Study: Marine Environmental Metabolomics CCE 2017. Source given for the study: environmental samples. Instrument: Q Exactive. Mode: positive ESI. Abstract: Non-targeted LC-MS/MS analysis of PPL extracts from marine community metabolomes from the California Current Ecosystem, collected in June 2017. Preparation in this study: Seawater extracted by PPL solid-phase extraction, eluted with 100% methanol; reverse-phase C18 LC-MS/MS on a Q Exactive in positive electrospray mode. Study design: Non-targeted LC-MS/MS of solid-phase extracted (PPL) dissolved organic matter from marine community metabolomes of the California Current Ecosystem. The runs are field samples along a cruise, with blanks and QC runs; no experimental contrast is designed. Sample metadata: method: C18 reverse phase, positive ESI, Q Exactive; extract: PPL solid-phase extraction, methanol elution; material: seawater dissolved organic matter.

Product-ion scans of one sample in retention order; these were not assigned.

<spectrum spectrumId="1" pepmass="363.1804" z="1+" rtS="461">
<masses>215.1069 225.1279 243.1378 257.1534 267.1379 285.1121 285.1486 299.1634 303.1226 303.1589 317.1751 331.1539 345.1700 363.1802</masses>
<heights>23.5 24.1 27.4 34.3 23.9 27.5 37.5 33.4 25.2 35.2 30.7 27.0 47.7 100.0</heights>
</spectrum>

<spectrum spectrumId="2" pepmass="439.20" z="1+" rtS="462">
<masses>199.1118 255.1024 269.1175 283.1327 287.1280 301.1072 301.1429 311.1276 315.1226 329.1382 343.1545 361.1652 389.1575 439.2043</masses>
<heights>49.0 51.5 66.6 61.8 70.2 59.6 75.0 61.1 57.1 79.9 49.5 62.0 54.0 100.0</heights>
</spectrum>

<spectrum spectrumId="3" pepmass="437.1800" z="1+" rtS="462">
<masses>239.1064 257.1181 285.1120 299.1278 313.1429 317.1385 327.1228 331.1538 345.1332 359.1479 377.1602 387.1396 405.1529 437.1842</masses>
<heights>7.8 8.8 9.5 12.6 8.4 9.3 8.8 8.0 7.9 12.7 8.3 8.6 13.1 100.0</heights>
</spectrum>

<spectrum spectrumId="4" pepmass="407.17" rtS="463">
<masses>227.1076 241.1226 255.1021 269.1174 287.1277 301.1430 315.1218 329.1401 329.1693 347.1497 375.1413 389.1517 389.2035 407.1684</masses>
<heights>11.9 10.3 8.5 13.2 9.5 8.9 9.0 12.5 10.7 9.4 15.1 10.5 8.5 100.0</heights>
</spectrum>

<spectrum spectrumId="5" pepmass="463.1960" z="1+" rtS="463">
<masses>95.0856 107.0856 114.0916 119.0857 131.1179 279.1383 325.1430 357.1706 371.1501 385.1650 431.1758 445.1819 447.3481 463.1971</masses>
<heights>6.8 6.6 8.7 7.8 7.4 7.8 7.1 7.5 6.4 6.2 11.3 6.7 8.5 100.0</heights>
</spectrum>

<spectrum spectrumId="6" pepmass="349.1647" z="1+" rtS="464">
<masses>119.0857 157.1017 215.1073 229.1229 243.1378 257.1165 271.1328 285.1481 289.1432 303.1586 317.1386 331.1534 331.1905 349.1640</masses>
<heights>22.5 22.8 21.5 26.0 44.8 23.7 39.2 22.4 34.1 23.6 30.5 30.3 34.8 100.0</heights>
</spectrum>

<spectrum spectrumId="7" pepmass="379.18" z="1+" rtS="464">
<masses>199.1116 213.1272 227.1073 241.1227 259.1330 269.1172 273.1490 287.1281 301.1429 319.1540 329.1383 347.1499 361.1646 379.1753</masses>
<heights>30.4 29.5 36.6 33.7 35.3 26.0 27.6 32.2 45.7 34.3 27.2 38.0 32.7 100.0</heights>
</spectrum>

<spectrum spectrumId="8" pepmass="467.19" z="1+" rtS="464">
<masses>173.0970 227.1073 297.1122 311.1277 315.1239 325.1072 329.1389 357.1346 375.1451 389.1602 417.1537 431.2148 435.1658 467.1906</masses>
<heights>9.7 10.5 12.6 9.8 12.2 10.4 14.1 15.3 10.9 11.6 11.3 12.7 16.8 100.0</heights>
</spectrum>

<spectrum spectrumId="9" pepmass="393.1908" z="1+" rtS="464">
<masses>199.1114 227.1070 241.1221 255.1379 269.1516 273.1110 287.1278 301.1426 315.1589 343.1545 361.1281 361.1638 375.1809 393.1917</masses>
<heights>40.7 50.1 44.4 45.8 39.1 42.6 42.2 42.4 66.2 40.0 44.0 46.8 55.5 100.0</heights>
</spectrum>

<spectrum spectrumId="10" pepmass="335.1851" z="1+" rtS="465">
<masses>157.1014 215.1070 229.1228 257.1175 257.1538 271.1690 275.1283 289.1465 289.1752 303.1220 303.1585 317.1387 317.1750 335.1851</masses>
<heights>34.7 53.4 39.0 42.0 35.3 41.9 38.3 37.1 36.2 39.9 49.5 39.0 60.0 100.0</heights>
</spectrum>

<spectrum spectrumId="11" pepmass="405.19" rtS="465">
<masses>253.1241 257.1177 267.1379 285.1121 299.1279 313.1065 313.1434 327.1219 327.1587 345.1707 373.1237 373.1721 387.1820 405.1919</masses>
<heights>17.5 17.5 21.0 15.8 17.0 18.3 19.3 17.3 21.6 24.7 22.6 16.5 31.3 100.0</heights>
</spectrum>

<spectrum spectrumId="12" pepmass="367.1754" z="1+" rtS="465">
<masses>187.1126 215.1066 229.1225 233.1159 243.1381 247.0969 247.1327 257.1175 275.1278 289.1437 307.1204 317.1380 335.1505 367.1749</masses>
<heights>53.8 56.3 75.4 49.8 56.7 52.0 57.8 57.9 62.0 93.9 48.9 48.8 48.4 100.0</heights>
</spectrum>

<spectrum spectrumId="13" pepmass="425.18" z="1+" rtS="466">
<masses>199.1116 213.0913 227.1073 241.1228 255.1023 273.1125 287.1279 301.1434 305.1371 315.1225 333.1349 347.1493 365.1584 425.1794</masses>
<heights>19.3 18.6 16.9 18.1 21.6 17.1 23.9 20.9 17.7 26.8 20.7 20.0 23.7 100.0</heights>
</spectrum>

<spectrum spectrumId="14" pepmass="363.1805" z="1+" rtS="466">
<masses>197.1332 215.1075 225.1277 243.1376 257.1176 257.1530 285.1492 299.1648 303.1598 317.1759 327.1593 331.1554 345.1712 363.1813</masses>
<heights>33.6 28.5 35.7 37.6 32.6 40.5 52.0 30.7 32.9 30.9 29.0 38.0 61.5 100.0</heights>
</spectrum>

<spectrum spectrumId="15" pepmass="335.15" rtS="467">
<masses>173.0965 187.1117 215.1074 229.1225 243.1004 257.1172 257.1529 271.1686 275.1278 299.1640 303.1228 317.1377 317.1749 335.1474</masses>
<heights>16.5 18.0 26.5 22.9 17.5 21.9 20.0 19.3 25.9 16.4 18.8 16.0 28.2 100.0</heights>
</spectrum>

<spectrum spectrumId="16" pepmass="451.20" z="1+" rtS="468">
<masses>253.1223 285.1488 295.1324 299.1278 327.1590 341.1393 355.1543 359.1497 373.1682 391.1766 419.1737 433.1856 447.3483 451.2000</masses>
<heights>13.2 13.0 17.0 12.6 15.4 18.2 13.6 17.4 16.3 12.8 24.2 12.9 12.8 100.0</heights>
</spectrum>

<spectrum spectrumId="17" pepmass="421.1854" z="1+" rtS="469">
<masses>241.1225 255.1389 269.1179 283.1328 311.1272 315.1588 329.1382 343.1543 361.1660 371.1490 375.1802 389.1598 403.1715 421.1853</masses>
<heights>12.3 9.3 9.5 14.9 12.5 9.5 12.8 17.8 10.7 10.5 9.8 18.2 12.5 100.0</heights>
</spectrum>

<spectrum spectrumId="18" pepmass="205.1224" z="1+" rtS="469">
<masses>85.0285 107.0858 117.0700 119.0856 121.1011 131.0856 145.0650 145.1010 159.0807 159.1170 163.1117 177.0916 187.1117 205.1225</masses>
<heights>13.8 4.0 4.5 8.5 6.3 4.8 4.0 10.5 10.9 7.0 9.6 5.8 3.4 100.0</heights>
</spectrum>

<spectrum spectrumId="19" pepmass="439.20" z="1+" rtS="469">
<masses>227.1069 231.1019 241.1236 245.1177 269.1172 283.1325 287.1277 301.1432 311.1280 329.1387 343.1535 347.1493 407.1795 439.2054</masses>
<heights>53.4 42.9 45.6 42.0 59.6 45.6 56.0 61.1 45.6 67.7 42.5 62.9 46.7 100.0</heights>
</spectrum>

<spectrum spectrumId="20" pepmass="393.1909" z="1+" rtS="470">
<masses>227.1067 241.1225 255.1379 283.1325 287.1276 297.1478 301.1430 315.1585 329.1754 343.1546 361.1265 361.1660 375.1808 393.1922</masses>
<heights>45.5 42.1 52.6 45.6 48.7 46.6 64.5 70.6 45.8 57.0 50.6 47.1 67.2 100.0</heights>
</spectrum>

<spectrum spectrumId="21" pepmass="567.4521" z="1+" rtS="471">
<masses>358.3112 376.3215 447.3473 567.4485</masses>
<heights>16.8 100.0 2.0 6.7</heights>
</spectrum>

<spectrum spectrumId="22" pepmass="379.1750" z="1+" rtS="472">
<masses>157.1015 199.1120 227.1075 241.1227 255.1380 259.1326 269.1175 273.1485 287.1275 301.1430 319.1544 347.1490 361.1628 379.1744</masses>
<heights>16.8 19.0 18.6 18.1 18.2 22.2 18.8 16.8 17.6 25.8 27.4 26.1 16.2 100.0</heights>
</spectrum>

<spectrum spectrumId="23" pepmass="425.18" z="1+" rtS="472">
<masses>227.1083 231.1019 241.1232 245.1168 259.1320 269.1181 273.1123 287.1275 315.1219 333.1333 347.1485 351.1455 393.1535 407.2782</masses>
<heights>85.2 54.2 60.7 70.3 55.9 67.8 80.6 100.0 93.5 83.8 73.3 57.5 93.2 87.7</heights>
</spectrum>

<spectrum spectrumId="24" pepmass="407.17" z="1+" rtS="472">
<masses>227.1068 241.1218 269.1173 283.1328 287.1272 297.1113 301.1429 315.1220 329.1374 329.1758 347.1501 357.1702 375.1407 407.1685</masses>
<heights>11.2 11.9 12.0 10.0 9.9 10.7 12.8 12.8 11.7 12.8 10.4 9.3 17.4 100.0</heights>
</spectrum>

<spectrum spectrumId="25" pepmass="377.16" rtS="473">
<masses>211.1125 239.1075 257.1166 257.1537 271.1347 299.1278 299.1636 317.1450 317.1751 331.1906 345.1703 359.1475 359.1861 377.1578</masses>
<heights>10.6 10.4 12.4 9.7 10.3 12.2 15.3 10.4 10.0 10.0 11.0 8.8 14.6 100.0</heights>
</spectrum>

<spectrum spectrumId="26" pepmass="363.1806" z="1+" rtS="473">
<masses>225.1278 243.1021 243.1382 257.1540 271.0956 285.1482 299.1638 303.1225 303.1586 313.1425 317.1750 331.1544 345.1706 363.1805</masses>
<heights>29.0 25.2 27.0 30.7 25.3 43.1 27.5 30.2 40.8 25.9 37.0 30.7 49.7 100.0</heights>
</spectrum>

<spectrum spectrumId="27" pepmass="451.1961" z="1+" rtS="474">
<masses>107.0855 109.0650 253.1225 257.1169 271.1324 281.1162 295.1333 313.1431 341.1384 373.1671 401.1577 419.1730 447.3477 451.1991</masses>
<heights>14.1 13.4 13.5 13.1 12.2 12.7 14.3 17.1 12.9 16.1 14.0 14.5 13.9 100.0</heights>
</spectrum>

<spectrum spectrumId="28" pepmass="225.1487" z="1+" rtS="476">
<masses>81.0701 85.0286 95.0857 107.0856 121.1013 123.1169 125.0962 139.1118 149.0963 151.0757 165.0913 167.1069 207.1386 225.1478</masses>
<heights>16.8 76.6 14.4 64.8 100.0 52.2 50.2 51.4 38.2 11.1 14.6 50.2 13.9 25.3</heights>
</spectrum>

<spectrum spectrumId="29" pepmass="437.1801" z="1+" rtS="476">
<masses>229.1230 257.1172 271.1334 299.1285 299.1639 313.1434 327.1236 345.1342 359.1479 359.1869 377.1577 387.1375 405.1542 437.1795</masses>
<heights>8.4 7.4 10.4 9.9 7.4 8.3 7.6 10.1 8.8 9.8 8.9 8.9 15.5 100.0</heights>
</spectrum>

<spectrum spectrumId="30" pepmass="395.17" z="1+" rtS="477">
<masses>215.1069 229.1223 243.1016 243.1377 257.1174 271.1328 275.1274 285.1122 289.1431 303.1227 317.1385 363.1442 377.1565 395.1688</masses>
<heights>17.3 24.4 18.4 15.4 22.8 17.6 18.6 18.4 17.4 23.3 23.9 32.0 17.7 100.0</heights>
</spectrum>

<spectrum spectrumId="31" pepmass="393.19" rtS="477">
<masses>227.1073 241.1232 255.1385 269.1174 269.1537 283.1327 297.1483 315.1589 333.1330 343.1546 361.1248 361.1662 375.1812 393.1911</masses>
<heights>56.9 50.4 60.9 47.1 47.1 64.9 52.1 66.8 45.4 54.1 52.1 61.1 53.1 100.0</heights>
</spectrum>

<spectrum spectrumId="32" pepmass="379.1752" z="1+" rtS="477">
<masses>199.1121 213.1277 227.1069 241.1225 259.1323 269.1176 273.1487 287.1275 301.1428 319.1541 329.1380 347.1503 361.1646 379.1740</masses>
<heights>20.5 24.1 23.0 30.3 22.9 24.5 20.8 32.6 34.4 28.8 19.2 24.1 24.8 100.0</heights>
</spectrum>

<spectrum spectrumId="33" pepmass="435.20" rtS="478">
<masses>213.1271 241.1230 265.1214 297.1477 325.1429 329.1749 343.1548 357.1328 357.1700 371.1857 385.1675 403.1378 403.1819 417.1909</masses>
<heights>45.6 58.6 47.3 69.2 59.0 60.9 50.2 55.0 100.0 46.8 65.8 51.1 61.6 72.0</heights>
</spectrum>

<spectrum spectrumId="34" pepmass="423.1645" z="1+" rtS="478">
<masses>86.0967 257.1162 267.1378 271.1318 285.1105 285.1464 299.1619 313.1414 327.1579 331.1516 345.1361 391.1326 405.1936 423.1606</masses>
<heights>11.7 8.3 7.2 8.2 9.4 10.6 7.2 9.7 8.7 8.5 7.2 10.0 7.1 100.0</heights>
</spectrum>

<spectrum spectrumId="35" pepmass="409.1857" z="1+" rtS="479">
<masses>215.1065 243.1381 257.1164 271.1329 285.1478 289.1435 299.1274 313.1432 317.1385 331.1542 349.1654 359.1498 377.1593 409.1869</masses>
<heights>21.1 25.4 23.4 29.6 21.1 24.1 36.8 25.1 26.6 41.0 26.7 26.0 30.8 100.0</heights>
</spectrum>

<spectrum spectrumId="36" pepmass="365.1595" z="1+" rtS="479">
<masses>157.1007 199.1117 203.1071 227.1070 231.1386 245.1166 259.1327 287.1276 287.1641 301.1792 305.1381 333.1332 347.1855 365.1577</masses>
<heights>15.5 16.1 15.2 15.8 15.4 27.1 21.1 18.3 22.9 17.6 18.4 17.5 19.9 100.0</heights>
</spectrum>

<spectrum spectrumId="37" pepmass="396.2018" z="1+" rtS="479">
<masses>95.0856 140.0708 145.1013 157.1013 182.0812 201.0912 202.1225 217.1227 234.1491 245.1175 262.1437 276.1593 294.1696 336.1807</masses>
<heights>70.3 22.7 42.9 25.2 23.3 42.4 24.1 32.5 25.8 25.2 78.2 100.0 38.9 92.8</heights>
</spectrum>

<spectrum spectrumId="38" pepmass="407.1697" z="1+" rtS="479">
<masses>241.1230 269.1173 269.1536 283.1337 287.1280 297.1125 301.1429 311.1646 315.1228 329.1386 329.1754 375.1422 389.2016 407.1692</masses>
<heights>8.6 8.7 8.1 7.9 9.4 8.5 8.7 8.1 10.0 9.5 8.8 13.6 8.9 100.0</heights>
</spectrum>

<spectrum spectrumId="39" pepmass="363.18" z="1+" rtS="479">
<masses>171.1173 229.1228 243.1014 243.1380 257.1187 257.1537 285.1484 299.1641 303.1227 303.1588 317.1750 331.1545 345.1698 363.1803</masses>
<heights>31.4 36.9 31.4 31.7 28.8 38.3 50.1 34.6 28.0 39.7 30.0 41.0 63.2 100.0</heights>
</spectrum>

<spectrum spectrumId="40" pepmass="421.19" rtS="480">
<masses>241.1232 255.1377 269.1174 283.1327 297.1483 301.1421 311.1275 325.1439 329.1382 343.1548 371.1506 389.1613 403.1710 421.1846</masses>
<heights>11.2 9.6 9.4 11.6 8.3 10.3 11.6 8.9 10.1 13.4 8.7 15.4 12.4 100.0</heights>
</spectrum>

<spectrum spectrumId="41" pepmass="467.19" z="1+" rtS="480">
<masses>227.1068 241.1230 269.1176 283.1329 297.1126 297.1488 329.1373 343.1173 357.1318 357.1705 375.1418 435.1610 447.3483 467.1894</masses>
<heights>7.9 9.7 11.5 9.3 10.6 7.3 10.8 9.5 9.7 8.9 10.8 13.2 8.2 100.0</heights>
</spectrum>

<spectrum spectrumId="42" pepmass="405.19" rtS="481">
<masses>107.0857 211.1121 267.1041 267.1367 285.1486 295.1330 327.1597 341.1757 345.1703 359.1850 373.1222 373.1684 387.1787 405.1913</masses>
<heights>13.8 14.3 15.7 18.6 13.9 16.0 20.7 14.0 20.0 14.2 19.8 26.2 25.7 100.0</heights>
</spectrum>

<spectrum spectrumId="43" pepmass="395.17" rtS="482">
<masses>157.1014 215.1070 229.1222 243.1020 257.1177 257.1544 271.1013 271.1338 285.1131 285.1495 303.1236 317.1396 363.1449 395.1711</masses>
<heights>18.1 21.9 26.7 23.0 33.9 20.0 15.7 20.6 18.6 16.7 28.5 24.2 22.7 100.0</heights>
</spectrum>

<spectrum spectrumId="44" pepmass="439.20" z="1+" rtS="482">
<masses>227.1074 241.1229 269.1174 283.1328 287.1270 301.1434 311.1272 315.1229 329.1382 347.1512 361.1660 389.1622 407.1745 439.2029</masses>
<heights>43.1 50.4 38.4 48.4 36.7 42.4 38.1 37.6 65.2 51.5 45.6 47.9 42.4 100.0</heights>
</spectrum>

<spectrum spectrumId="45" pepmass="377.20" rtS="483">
<masses>215.1074 229.1221 239.1067 257.1182 271.1328 281.1537 285.1122 285.1484 299.1639 317.1386 327.1602 345.1321 359.1864 377.1969</masses>
<heights>33.3 39.4 33.4 45.0 45.3 32.4 33.8 37.2 47.0 45.2 34.4 41.0 56.0 100.0</heights>
</spectrum>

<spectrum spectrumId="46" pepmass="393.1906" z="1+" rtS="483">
<masses>213.0922 227.1071 241.1232 255.1390 273.1482 283.1320 287.1268 301.1431 315.1588 333.1704 361.1237 361.1675 375.1798 393.1913</masses>
<heights>46.8 54.4 49.5 55.9 47.0 45.2 52.3 51.4 73.8 47.0 50.3 56.1 51.7 100.0</heights>
</spectrum>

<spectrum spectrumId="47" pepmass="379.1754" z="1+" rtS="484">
<masses>171.1171 227.1073 241.1228 245.1171 259.1331 269.1174 273.1487 287.1280 301.1435 319.1547 329.1389 347.1493 361.1629 379.1745</masses>
<heights>21.5 21.8 32.5 18.9 19.6 19.9 21.9 22.3 28.1 23.7 20.1 30.2 19.9 100.0</heights>
</spectrum>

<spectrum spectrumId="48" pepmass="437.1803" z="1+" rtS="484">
<masses>227.1085 239.1083 257.1166 285.1137 299.1295 313.1451 327.1248 341.1793 345.1320 359.1507 363.1458 377.1638 405.1489 437.1827</masses>
<heights>6.3 6.2 7.0 8.1 10.1 6.0 6.4 6.3 8.5 9.5 6.4 6.3 10.2 100.0</heights>
</spectrum>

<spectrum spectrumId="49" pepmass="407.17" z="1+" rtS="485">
<masses>227.1071 255.1388 269.1168 287.1277 301.1436 315.1224 315.1585 329.1422 329.1748 347.1495 357.1708 375.1421 375.1840 407.1683</masses>
<heights>8.0 6.9 7.6 8.9 7.5 6.4 7.4 9.1 8.4 10.4 6.4 12.9 7.4 100.0</heights>
</spectrum>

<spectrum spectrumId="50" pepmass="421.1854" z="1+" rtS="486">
<masses>183.1171 241.1233 255.1384 269.1178 283.1326 297.1476 311.1269 315.1587 325.1426 329.1390 343.1546 361.1660 389.1606 421.1842</masses>
<heights>9.1 12.5 11.3 11.4 12.2 11.4 12.9 9.1 9.0 11.0 16.0 9.5 18.8 100.0</heights>
</spectrum>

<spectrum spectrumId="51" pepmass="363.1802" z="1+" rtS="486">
<masses>171.1170 229.1221 243.1012 243.1383 257.1536 271.1331 271.1679 285.1486 299.1638 303.1584 317.1751 331.1541 345.1702 363.1798</masses>
<heights>26.0 26.2 26.4 27.2 30.3 31.1 26.6 45.4 30.1 31.4 27.4 35.5 42.4 100.0</heights>
</spectrum>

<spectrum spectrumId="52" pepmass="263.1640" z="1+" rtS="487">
<masses>119.0858 133.1015 147.0810 157.1018 161.0963 175.1124 189.0909 203.1070 203.1434 207.1026 217.1231 245.1168 245.1538 263.1642</masses>
<heights>9.3 9.4 12.0 9.1 17.6 8.7 15.6 16.9 13.3 8.7 10.6 10.3 15.7 100.0</heights>
</spectrum>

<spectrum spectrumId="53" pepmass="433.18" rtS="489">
<masses>121.1015 253.1230 281.1184 313.1434 323.1286 323.1660 341.1405 355.1554 355.1942 373.1661 397.2043 401.1598 415.2141 433.1863</masses>
<heights>4.3 5.6 4.1 4.9 4.4 5.1 4.9 5.5 4.2 5.5 4.2 7.7 4.8 100.0</heights>
</spectrum>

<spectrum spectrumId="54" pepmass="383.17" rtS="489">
<masses>157.1014 173.0958 203.1069 217.0872 217.1227 231.1015 245.1175 259.0963 273.1124 291.1229 305.1381 323.1504 333.1338 351.1432</masses>
<heights>63.3 58.0 69.2 53.7 79.5 80.3 100.0 55.5 83.9 95.8 91.7 57.6 58.4 66.1</heights>
</spectrum>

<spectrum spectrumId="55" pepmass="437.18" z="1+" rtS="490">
<masses>133.1017 239.1083 253.1230 271.1340 285.1133 299.1289 313.1443 327.1244 331.1550 345.1356 359.1507 359.1884 405.1508 437.1813</masses>
<heights>6.8 7.5 7.7 6.8 10.1 9.7 7.9 9.2 7.3 7.2 6.8 8.1 10.8 100.0</heights>
</spectrum>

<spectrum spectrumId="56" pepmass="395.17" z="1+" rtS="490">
<masses>215.1067 225.0912 229.1229 243.1022 257.1175 275.1281 285.1125 285.1493 299.1645 303.1233 317.1389 335.1501 363.1448 395.1700</masses>
<heights>16.2 16.9 15.1 22.3 29.5 15.4 23.0 15.1 15.5 23.7 24.3 18.0 31.0 100.0</heights>
</spectrum>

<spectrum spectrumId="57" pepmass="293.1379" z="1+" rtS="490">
<masses>97.0650 141.0547 159.1169 173.0961 187.1120 201.0910 205.1221 215.1074 219.1015 233.1172 243.1017 261.1121 275.1278 293.1377</masses>
<heights>20.7 33.0 19.7 26.5 25.5 27.4 18.9 70.7 26.0 71.5 74.2 100.0 26.7 73.8</heights>
</spectrum>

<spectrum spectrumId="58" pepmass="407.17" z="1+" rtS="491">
<masses>93.0701 95.0492 105.0700 107.0857 119.0856 143.0856 145.1011 151.0758 157.1013 159.1172 169.1013 171.1168 199.1120 407.1692</masses>
<heights>11.1 16.6 15.5 12.2 15.3 12.5 15.2 11.6 15.3 12.5 10.2 15.2 13.6 100.0</heights>
</spectrum>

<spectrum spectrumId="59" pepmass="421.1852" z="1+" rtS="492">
<masses>241.1232 255.1389 269.1178 283.1326 287.1275 301.1436 311.1272 315.1586 329.1387 343.1544 361.1644 371.1486 389.1586 421.1838</masses>
<heights>10.5 9.2 10.5 14.5 8.2 11.4 8.2 8.0 12.1 12.8 9.2 10.4 17.0 100.0</heights>
</spectrum>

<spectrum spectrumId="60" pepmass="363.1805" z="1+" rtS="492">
<masses>225.1280 229.1224 243.1016 243.1377 257.1539 267.1383 271.1669 285.1483 299.1640 303.1584 317.1750 331.1542 345.1703 363.1799</masses>
<heights>26.6 24.6 26.6 30.5 31.2 26.8 27.9 44.5 46.2 27.7 69.7 31.1 48.3 100.0</heights>
</spectrum>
